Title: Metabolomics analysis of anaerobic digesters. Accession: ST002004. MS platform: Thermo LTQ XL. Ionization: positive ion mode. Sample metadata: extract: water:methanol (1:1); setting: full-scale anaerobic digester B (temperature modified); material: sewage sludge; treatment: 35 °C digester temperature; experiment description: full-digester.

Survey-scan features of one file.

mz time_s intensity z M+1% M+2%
138.042 273 1.3e4 - - -
59.060 274 1.5e5 - - -
118.086 274 1.2e4 - - -
552.264 274 8.1e3 - - -
179.972 275 1.3e4 - - -
378.148 278 8.8e3 - - -
286.107 278 9.0e3 - - -
268.097 279 9.7e3 - - -
286.120 279 8.6e3 - - -
69.044 280 2.5e5 - - -
89.079 280 1.1e4 - - -
139.050 281 4.8e4 - - -
137.043 281 2.1e4 - - -
60.044 282 2.9e5 - - -
230.175 282 1.2e4 - - -
59.060 283 1.5e5 - - -
136.061 284 3.7e5 - - -
101.071 284 2.9e4 - - -
350.326 284 8.7e3 - - -
137.043 286 2.0e4 - - -
60.044 288 3.0e5 - - -
69.044 288 2.4e5 - - -
165.112 289 8.8e3 - - -
60.044 290 2.6e5 - - -
394.352 290 1.1e4 - - -
105.042 290 1.1e4 - - -
242.080 291 3.3e4 - - -
59.060 292 1.6e5 - - -
138.049 292 3.9e4 - - -
466.227 292 1.2e4 - - -
259.107 292 1.2e4 - - -
286.120 292 1.2e4 - - -
131.117 292 1.1e4 - - -
228.195 294 8.4e3 - - -
59.060 295 2.0e5 - - -
81.987 295 2.4e4 - - -
69.044 296 2.5e5 - - -
287.116 299 6.2e4 - - -
137.043 299 1.9e4 - - -
89.079 299 9.7e3 - - -
178.072 300 8.6e3 - - -
286.122 301 8.7e3 - - -
399.260 303 9.7e3 - - -
144.982 304 6.9e4 - - -
225.054 304 4.7e4 - - -
263.009 304 1.1e4 - - -
59.060 305 2.0e5 - - -
81.044 305 9.1e3 - - -
60.044 306 3.5e5 - - -
482.404 306 1.5e4 - - -
371.298 307 1.1e4 - - -
171.043 307 8.0e3 - - -
284.098 308 1.1e4 - - -
114.091 309 1.5e4 - - -
137.043 310 1.4e4 - - -
333.263 311 9.0e3 - - -
69.044 312 3.0e5 - - -
113.071 313 1.2e4 - - -
113.045 313 8.8e3 - - -
286.106 314 1.3e4 - - -
161.091 316 2.7e4 - - -
291.069 317 1.2e4 - - -
372.036 317 7.9e3 - - -
307.043 318 4.9e4 - - -
370.295 318 3.9e4 - - -
126.066 318 3.7e4 - - -
554.194 318 1.2e4 - - -
193.143 318 8.8e3 - - -
96.921 318 8.2e3 - - -
430.264 319 9.4e3 - - -
82.052 319 8.4e3 - - -
74.096 319 7.1e4 - - -
165.113 319 1.3e4 - - -
60.044 320 3.2e5 - - -
69.044 320 3.0e5 - - -
59.060 320 2.2e5 - - -
168.068 320 1.4e4 - - -
111.066 321 4.0e4 - - -
270.083 321 8.2e3 - - -
165.113 322 1.5e4 - - -
81.044 322 1.2e4 - - -
96.922 322 1.0e4 - - -
287.116 323 9.1e4 - - -
242.113 324 2.9e4 - - -
151.096 325 1.7e4 - - -
60.044 326 3.7e5 - - -
268.097 327 1.9e4 - - -
526.430 327 1.2e4 - - -
414.321 328 3.0e4 - - -
79.991 328 8.5e3 - - -
80.993 328 8.4e3 - - -
124.087 329 1.1e4 - - -
288.117 329 1.1e4 - - -
60.044 330 3.3e5 - - -
394.352 330 1.2e4 - - -
164.110 331 3.6e5 1 4 -
175.107 331 1.3e4 - - -
512.414 331 1.0e4 - - -
328.321 331 9.4e3 - - -
182.948 332 2.1e4 - - -
69.044 335 3.3e5 - - -
141.065 335 1.3e4 - - -
269.106 335 8.9e3 - - -
308.170 335 8.4e3 - - -
380.191 336 1.8e4 - - -
496.420 336 1.0e4 - - -
113.071 337 1.9e4 - - -
59.060 338 3.2e5 - - -
363.164 338 1.1e4 - - -
325.073 338 1.0e4 - - -
268.097 339 2.4e4 - - -
200.902 339 1.0e4 - - -
73.039 339 9.6e3 - - -
553.208 339 8.0e3 - - -
112.895 340 1.1e4 - - -
330.336 340 8.7e3 - - -
267.172 340 7.9e3 - - -
129.066 341 1.6e4 - - -
179.972 341 1.4e4 - - -
277.128 341 8.9e3 - - -
59.060 342 3.2e5 - - -
171.149 342 7.0e4 - - -
251.069 342 2.3e4 - - -
406.202 342 1.3e4 - - -
259.107 342 9.5e3 - - -
388.254 342 1.1e5 - - -
177.032 342 6.4e4 - - -
83.060 342 4.4e4 - - -
198.922 342 1.3e4 - - -
266.088 342 8.4e3 - - -
288.117 343 1.7e4 - - -
302.305 344 2.8e4 - - -
409.183 345 2.0e4 1 23 -
389.257 345 1.9e4 - - -
300.202 345 9.2e3 - - -
59.060 346 3.7e5 - - -
137.045 346 2.5e5 - - -
146.980 346 7.5e4 - - -
129.065 346 2.1e4 - - -
368.028 346 1.3e4 - - -
371.227 346 1.2e4 - - -
162.946 346 1.2e4 - - -
143.081 347 1.7e4 - - -
205.118 347 1.4e4 - - -
195.122 347 1.3e4 - - -
286.106 349 2.0e4 - - -
199.180 349 1.2e4 - - -
131.081 349 8.6e3 - - -
163.017 350 2.3e4 - - -
103.955 350 1.1e4 - - -
288.110 351 1.0e5 - - -
269.080 351 7.7e4 1 8 -
81.987 351 5.1e4 - - -
149.022 351 2.0e4 - - -
284.222 351 1.2e4 - - -
151.096 351 1.2e4 - - -
124.087 351 1.1e4 - - -
113.045 351 1.1e4 - - -
424.363 351 8.4e3 - - -
60.044 352 2.9e5 - - -
286.120 352 2.3e4 - - -
99.055 352 1.1e4 - - -
326.066 352 8.7e3 - - -
145.097 353 1.8e4 - - -
288.253 353 1.3e4 - - -
127.086 353 1.1e4 - - -
251.077 353 9.4e3 - - -
286.106 354 2.4e4 - - -
286.121 354 2.1e4 - - -
252.109 354 1.6e4 - - -
242.284 354 1.4e4 - - -
69.044 355 3.5e5 - - -
114.091 355 1.8e4 - - -
387.241 355 1.2e4 - - -
325.073 355 1.2e4 - - -
205.118 355 1.1e4 - - -
504.331 355 9.1e3 - - -
364.091 356 1.1e4 - - -
619.479 356 8.4e3 - - -
272.258 356 8.1e3 - - -
166.072 358 1.4e4 - - -
389.062 358 8.7e3 - - -
166.974 359 2.2e4 - - -
96.922 359 1.6e4 - - -
407.168 359 1.2e4 - - -
325.072 360 1.1e4 - - -
289.113 360 1.1e4 - - -
405.252 360 8.3e3 - - -
386.238 361 5.0e4 - - -
268.098 361 1.8e4 - - -
553.209 361 1.4e4 - - -
112.895 361 8.9e3 - - -
105.042 362 2.1e4 - - -
103.955 362 1.2e4 - - -
60.044 363 2.7e5 - - -
146.980 363 1.1e5 - - -
404.248 363 3.4e4 - - -
182.948 363 3.0e4 - - -
181.028 363 1.9e4 - - -
140.001 363 1.6e4 - - -
151.096 363 8.4e3 - - -
144.982 364 3.5e5 - - -
333.263 364 1.4e4 - - -
326.067 364 1.2e4 - - -
80.993 364 1.2e4 - - -
571.220 364 1.1e4 - - -
288.117 365 1.2e4 - - -
441.344 365 1.1e4 - - -
515.243 366 3.7e4 1 43 -
286.107 366 2.1e4 - - -
124.087 366 1.9e4 - - -
274.281 366 1.7e4 - - -
553.209 366 1.4e4 1 49 -
355.245 366 1.0e4 - - -
141.065 366 9.2e3 - - -
88.075 367 3.6e5 1 1 -
350.290 367 1.5e4 - - -
325.072 367 1.3e4 - - -
60.044 368 2.6e5 - - -
277.960 368 1.5e4 - - -
169.951 368 8.3e3 - - -
69.044 369 3.1e5 - - -
260.933 369 3.1e4 - - -
166.974 369 2.4e4 - - -
105.042 369 2.1e4 - - -
198.922 369 1.8e4 - - -
307.036 369 1.2e4 - - -
222.097 369 1.2e4 - - -
168.933 369 1.0e4 - - -
165.109 370 2.3e4 - - -
96.921 370 2.0e4 - - -
65.019 370 1.0e4 - - -
152.056 371 1.4e5 - - -
458.347 371 2.0e4 - - -
370.331 372 2.1e4 - - -
233.914 372 1.4e4 - - -
152.959 372 1.3e4 - - -
145.985 372 8.5e3 - - -
118.086 373 2.9e4 - - -
513.203 373 1.4e4 - - -
330.336 373 1.1e4 - - -
113.071 374 2.4e4 - - -
235.913 375 1.6e4 - - -
294.154 376 1.9e4 - - -
274.268 376 1.6e4 - - -
69.044 377 2.4e5 - - -
59.061 377 8.4e3 - - -
165.109 378 3.1e4 - - -
112.895 378 1.7e4 - - -
315.084 378 1.3e4 - - -
432.280 379 1.3e5 1 22 4
453.209 379 2.7e4 - - -
437.235 379 1.3e4 - - -
286.273 379 8.6e3 - - -
408.331 380 1.3e4 - - -
268.098 380 1.1e4 - - -
164.105 380 8.3e3 - - -
413.287 382 1.4e4 - - -
454.212 382 1.2e4 - - -
300.201 382 9.1e3 - - -
152.056 382 3.7e5 - - -
287.117 382 6.7e4 - - -
266.053 382 2.4e4 - - -
124.086 382 2.0e4 - - -
103.955 382 1.1e4 - - -
425.178 382 8.7e3 - - -
330.042 382 8.3e3 - - -
364.305 384 1.1e4 - - -
319.303 384 1.0e4 - - -
69.044 385 1.6e5 - - -
124.087 385 1.7e4 - - -
451.193 385 1.4e4 - - -
469.203 385 1.0e4 - - -
521.334 385 8.1e3 - - -
165.109 386 3.1e4 - - -
339.141 387 3.4e4 - - -
113.053 387 3.2e4 - - -
250.080 387 9.3e3 - - -
318.300 388 6.0e4 - - -
430.264 388 4.2e4 - - -
456.191 388 3.3e4 - - -
113.071 388 2.0e4 - - -
114.091 388 1.9e4 - - -
81.987 388 1.4e4 - - -
254.175 391 3.2e4 1 15 -
379.147 391 1.2e4 - - -
455.188 392 1.8e5 - - -
120.966 392 2.4e4 - - -
136.939 392 1.6e4 - - -
286.150 392 1.2e4 - - -
176.139 392 1.0e4 - - -
344.166 392 8.9e3 - - -
431.268 392 8.7e3 - - -
453.328 392 8.3e3 - - -
104.992 392 2.9e4 - - -
274.238 393 9.8e3 - - -
495.194 394 1.6e4 - - -
120.966 394 1.1e4 - - -
348.052 395 8.2e3 - - -
269.107 396 2.2e4 - - -
453.361 396 1.4e4 - - -
502.373 396 1.1e4 - - -
195.122 396 1.0e4 - - -
448.275 397 3.8e4 1 22 -
331.008 397 1.4e4 - - -
494.300 397 9.9e3 - - -
475.340 398 2.2e4 - - -
343.215 399 1.6e4 - - -
386.238 399 1.1e4 - - -
511.395 400 1.5e5 1 24 5
306.059 400 4.4e4 - - -
477.309 400 2.9e4 - - -
471.182 400 2.9e4 - - -
469.204 400 1.3e4 - - -
498.400 400 1.2e4 - - -
361.226 400 1.1e4 - - -
267.172 400 9.0e3 - - -
268.104 401 2.5e5 - - -
363.141 401 4.0e4 - - -
347.167 401 1.1e4 - - -
131.162 401 9.6e3 - - -
190.012 401 1.5e4 - - -
245.096 401 1.5e4 - - -
290.085 401 1.3e4 - - -
475.347 401 1.1e4 - - -
481.261 402 2.0e4 1 27 -
493.304 402 1.6e4 - - -
326.378 402 1.4e4 - - -
286.310 402 1.2e4 - - -
391.284 402 9.5e3 - - -
497.235 403 4.5e4 1 21 -
83.060 403 1.6e4 - - -
408.331 403 8.0e3 - - -
476.306 404 1.5e5 - - -
342.212 404 9.4e4 - - -
165.109 404 5.7e4 - - -
302.269 405 2.7e4 - - -
365.178 405 2.4e4 - - -
113.071 405 1.7e4 - - -
513.229 405 1.5e4 - - -
455.191 405 1.2e4 - - -
459.351 405 1.2e4 - - -
475.293 405 1.1e4 - - -
406.202 406 1.8e5 1 25 4
381.152 406 3.7e4 1 21 -
274.237 406 1.6e4 - - -
223.074 406 9.0e3 - - -
289.191 406 8.5e3 - - -
244.093 407 1.6e5 - - -
360.223 407 7.0e4 - - -
495.219 407 1.8e4 - - -
282.048 407 1.3e4 - - -
419.276 407 1.1e4 - - -
542.264 407 8.1e3 - - -
101.071 408 1.7e5 - - -
165.109 408 5.7e4 - - -
487.177 408 1.5e4 - - -
251.069 408 1.0e4 - - -
118.086 409 5.2e4 - - -
111.066 409 2.9e4 - - -
114.091 409 1.5e4 - - -
474.290 410 3.4e4 - - -
270.315 410 1.0e4 - - -
496.419 410 8.8e3 - - -
497.256 410 8.1e3 - - -
358.342 410 4.2e4 - - -
300.289 411 1.8e5 1 16 -
304.299 411 3.6e4 1 22 -
275.270 412 2.3e4 - - -
274.236 412 1.5e4 - - -
274.293 413 2.5e4 - - -
274.301 413 1.4e4 - - -
96.921 413 1.2e4 - - -
672.489 414 1.5e4 - - -
112.888 414 1.3e4 - - -
286.274 415 4.6e4 - - -
521.335 415 2.5e4 - - -
164.106 415 1.7e4 - - -
112.624 415 8.6e3 - - -
287.116 416 7.4e4 - - -
274.265 416 6.3e4 - - -
274.289 416 4.1e4 - - -
518.316 416 3.8e4 - - -
330.311 416 3.3e4 1 23 -
274.251 416 1.8e4 - - -
614.447 416 1.6e4 - - -
274.249 416 1.4e4 - - -
274.247 416 1.1e4 - - -
272.258 417 1.6e5 1 14 34
274.142 417 2.5e4 - - -
274.296 417 2.4e4 - - -
268.096 417 1.7e4 - - -
260.222 417 1.2e4 - - -
124.087 417 1.0e4 - - -
496.384 417 7.9e3 - - -
643.468 418 1.4e4 - - -
242.284 418 2.4e5 - - -
556.906 418 2.4e4 - - -
614.948 418 2.1e4 - - -
212.118 418 1.3e4 - - -
